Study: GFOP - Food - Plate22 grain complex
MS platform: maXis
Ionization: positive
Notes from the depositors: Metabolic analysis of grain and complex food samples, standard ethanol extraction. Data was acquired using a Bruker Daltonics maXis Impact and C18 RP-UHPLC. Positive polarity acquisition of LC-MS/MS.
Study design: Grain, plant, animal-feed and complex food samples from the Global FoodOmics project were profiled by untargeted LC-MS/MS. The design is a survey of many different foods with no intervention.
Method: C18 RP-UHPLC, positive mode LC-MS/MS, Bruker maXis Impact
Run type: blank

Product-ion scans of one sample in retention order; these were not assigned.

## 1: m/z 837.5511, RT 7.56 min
       mz    Height
  81.0715        24
 184.0753        20
 239.2381        77
 265.2513        58
 313.2763        51
 575.4941        29
 577.4361        44
 577.5194      1000
 578.5229       459
 579.5228       111
 780.5472        31

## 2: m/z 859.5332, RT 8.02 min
       mz    Height
 146.9840        32
 184.0750        58
 265.2531        40
 283.0173      1000
 284.0208       102
 339.2970        45
 502.3312        46
 503.3294        29
 504.3470        41
 577.5236       190
 578.5189       120
 579.5204        39
 599.5002        78
 600.4979        28
 601.5236        57
 603.5370       269
 604.5352       129
 747.4933        64
 806.5699       113
 807.5748        38
 859.5276       334

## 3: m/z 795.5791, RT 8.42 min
       mz    Height
 146.9809       280
 184.0729      1000
 185.0769        83
 195.0007        86
 601.5167       132
 602.5197        52
 623.5032        84
 624.5021        73
 747.4891        99
 748.5016        43
 780.5580        96
 784.5808       145
 785.5909        89
 786.5969        46

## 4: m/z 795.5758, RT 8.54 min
       mz    Height
 146.9812       207
 184.0725      1000
 185.0776        56
 195.0030       126
 502.3371        41
 504.3428        38
 601.5226        69
 602.5219        52
 623.4990       125
 624.4999       127
 625.5070        31
 721.4702        36
 747.4938       128
 748.4990        61
 750.5131        42
 780.5474        73
 784.5887       100
 785.5952        53
 786.5908        36

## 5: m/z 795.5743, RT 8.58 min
       mz    Height
 124.9971        51
 146.9807       176
 184.0730      1000
 185.0790        32
 195.0019       159
 597.4790        33
 601.5193        44
 623.5056       123
 624.5062        43
 721.4644        35
 747.4968       100
 748.5011        63
 780.5385        31
 784.5856       119
 785.5984        53
 786.5858        33

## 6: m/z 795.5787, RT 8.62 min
       mz    Height
 124.9999        39
 146.9828       148
 184.0742      1000
 185.0757        73
 195.0027       144
 597.4786        55
 601.5284        69
 602.5201        60
 623.4996       114
 624.5068        97
 721.4752        37
 747.4924       142
 780.5474        65
 784.5872       137
 785.5903        68
 795.5878        35

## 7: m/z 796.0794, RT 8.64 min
       mz    Height
  86.0983        49
 146.9822       266
 184.0729      1000
 185.0744        32
 195.0026       138
 502.3311        44
 504.3458        51
 597.4821        46
 601.5206        84
 602.5135        70
 623.4990       160
 624.4968        68
 747.4944       157
 748.4973        70
 780.5455        79
 781.5601        32
 784.5809       155
 785.5862        73
 786.5813        34
 793.4950        35

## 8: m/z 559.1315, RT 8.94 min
       mz    Height
 223.0651       115
 224.0648        65
 225.0605        74
 226.0449        31
 227.0403        39
 266.9940        16
 282.0501        16
 283.0483        36
 285.0088        80
 286.0056        28
 287.0070        83
 299.0613        61
 300.0621        62
 301.0616        97
 302.0610        17
 355.0678        36
 356.0718        63
 357.0681       164
 358.0813        39
 361.0342        27
 373.0979        36
 559.1309      1000

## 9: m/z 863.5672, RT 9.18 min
       mz    Height
 109.1000        25
 121.1025        26
 135.1159        25
 146.9829        25
 184.0745        87
 262.0494        35
 265.2519        96
 283.0190       262
 284.0230        36
 339.2917        45
 577.5157        35
 578.5229        58
 601.5154        24
 603.5350      1000
 604.5391       439
 605.5475       115
 606.5416        26
 623.5038        24
 747.4901        49
 748.4969        20
 806.5652       135
 807.5658        65
 808.5727        22
 859.5342        32
 860.5328        57
 861.5413        30

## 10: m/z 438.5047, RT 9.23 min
       mz    Height
 184.0712        39
 438.5032      1000

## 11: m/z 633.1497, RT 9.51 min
       mz    Height
 223.0630       103
 224.0626        44
 225.0584        72
 226.0483        27
 227.0395        23
 283.0502        23
 285.0103        56
 286.0102        40
 287.0077        49
 299.0623       101
 300.0638        50
 301.0580        73
 302.0603        28
 355.0695       115
 356.0708       115
 357.0670       236
 358.0690        70
 359.0280        25
 359.0678        24
 360.0262        27
 361.0264        52
 371.1047        17
 372.1033        24
 373.0981        42
 374.0980        17
 375.0912        19
 431.0833        16
 633.1503      1000

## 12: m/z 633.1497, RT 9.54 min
       mz    Height
  73.0486        47
 223.0620        87
 224.0672        35
 225.0570        69
 226.0429        31
 266.9978        23
 283.0528        23
 285.0118        27
 286.0101        36
 287.0073        73
 299.0620        87
 300.0652        60
 301.0573       132
 355.0657        69
 356.0699       129
 357.0670       181
 358.0745        66
 359.0576        31
 360.0280        43
 361.0240        69
 371.1019        30
 633.1508      1000
